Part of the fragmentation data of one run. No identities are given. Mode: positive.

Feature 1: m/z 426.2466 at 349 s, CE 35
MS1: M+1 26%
peak	Product m/z	Rel. Int.
1	70.0649	87
2	75.0676	79
3	77.8722	88
4	94.0046	73
5	115.0861	84
6	133.9772	100
7	168.8606	91
8	213.1924	80
9	301.9060	79
10	382.8852	93

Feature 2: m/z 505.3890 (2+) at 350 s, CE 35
peak	Product m/z	Rel. Int.
1	121.3166	11
2	122.5472	12
3	124.4288	11
4	131.3939	11
5	133.0853	76
6	139.7871	12
7	153.2368	14
8	160.2249	12
9	173.4589	100
10	177.1114	28
11	207.8542	13
12	232.3760	14
13	362.2218	31
14	839.3801	16

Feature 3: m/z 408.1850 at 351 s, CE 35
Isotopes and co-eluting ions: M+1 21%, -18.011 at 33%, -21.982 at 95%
peak	Product m/z	Rel. Int.
1	67.0549	2
2	71.0849	3
3	89.0593	4
4	103.8921	3
5	105.8828	3
6	195.1218	6
7	217.8619	2
8	264.0944	7
9	283.1797	3
10	297.9745	3
11	363.1623	5
12	408.1846	100

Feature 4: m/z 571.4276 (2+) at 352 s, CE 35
peak	Product m/z	Rel. Int.
1	114.1766	19
2	120.5679	20
3	127.7725	18
4	130.1612	22
5	132.5989	24
6	133.0855	97
7	173.4565	100
8	173.4656	55
9	177.1114	51
10	221.1378	39
11	266.4192	27
12	282.5387	33
13	335.4499	34
14	889.8248	30

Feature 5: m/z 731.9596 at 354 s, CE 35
peak	Product m/z	Rel. Int.
1	84.8909	21
2	87.0443	58
3	89.0599	100
4	126.9917	24
5	133.0864	74
6	136.9198	21
7	177.1126	45
8	290.2739	21
9	327.9467	22
10	530.6855	27
11	605.5547	25
12	702.1204	20
13	703.1366	25

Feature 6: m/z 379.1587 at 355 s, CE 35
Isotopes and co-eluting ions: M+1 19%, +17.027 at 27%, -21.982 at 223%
peak	Product m/z	Rel. Int.
1	89.0594	19
2	134.1075	10
3	220.9474	12
4	227.0136	12
5	276.1325	13
6	379.1590	100

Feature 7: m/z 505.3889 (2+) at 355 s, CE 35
peak	Product m/z	Rel. Int.
1	133.0853	50
2	173.4579	100
3	177.1116	42
4	221.1381	13
5	231.1045	13
6	362.2222	15
7	390.1511	12
8	416.3376	12
9	437.5812	13
10	510.8830	12
11	547.3298	17
12	588.9836	12
13	634.0352	14
14	634.2404	13

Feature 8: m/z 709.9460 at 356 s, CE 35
peak	Product m/z	Rel. Int.
1	87.0442	21
2	89.0600	100
3	133.0863	38
4	138.0485	11
5	167.0555	12
6	177.1125	23
7	193.0591	10
8	221.1393	13
9	258.7776	12
10	449.2069	11
11	496.2702	15
12	559.5567	11
13	621.8354	11
14	683.2513	12

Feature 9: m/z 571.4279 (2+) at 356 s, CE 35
peak	Product m/z	Rel. Int.
1	133.0854	100
2	173.4542	39
3	173.4635	81
4	177.1114	43
5	231.9614	18
6	236.3701	17
7	255.3736	18
8	329.5506	19
9	468.9391	18
10	488.6926	18
11	517.2418	18
12	563.4163	20
13	860.2188	19
14	896.0316	18

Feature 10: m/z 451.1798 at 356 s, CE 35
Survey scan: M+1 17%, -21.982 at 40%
peak	Product m/z	Rel. Int.
1	70.9236	3
2	70.9667	3
3	79.8961	3
4	157.1032	3
5	248.7261	3
6	253.1153	7
7	266.2771	3
8	377.1429	14
9	451.1793	100

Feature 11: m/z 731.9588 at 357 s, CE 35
peak	Product m/z	Rel. Int.
1	87.0441	26
2	89.0600	100
3	133.0864	64
4	160.8805	14
5	177.1128	28
6	481.3565	16

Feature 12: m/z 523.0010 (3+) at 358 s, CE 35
peak	Product m/z	Rel. Int.
1	133.0855	100
2	135.2817	16
3	138.2642	17
4	141.5953	15
5	142.9839	15
6	147.7448	16
7	160.1577	17
8	173.4580	93
9	177.1118	43
10	199.1252	25
11	255.0752	20
12	311.9666	22
13	350.8640	20
14	355.0427	18

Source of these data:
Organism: Homo sapiens
Acquired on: Obitrap ID-X Tribrid
Study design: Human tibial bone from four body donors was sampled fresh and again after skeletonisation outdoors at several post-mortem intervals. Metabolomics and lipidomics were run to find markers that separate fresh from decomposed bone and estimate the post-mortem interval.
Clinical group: deceased body donor
Method: HILIC, positive ESI, metabolomics
Decomposition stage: Skeletonised
Material: tibial bone
Time: 790 days post-mortem
Study: The “ForensOMICS” approach to forensic post-mortem interval estimation: combining metabolomics, lipidomics and proteomics for the analysis human skeletal remains
Accession: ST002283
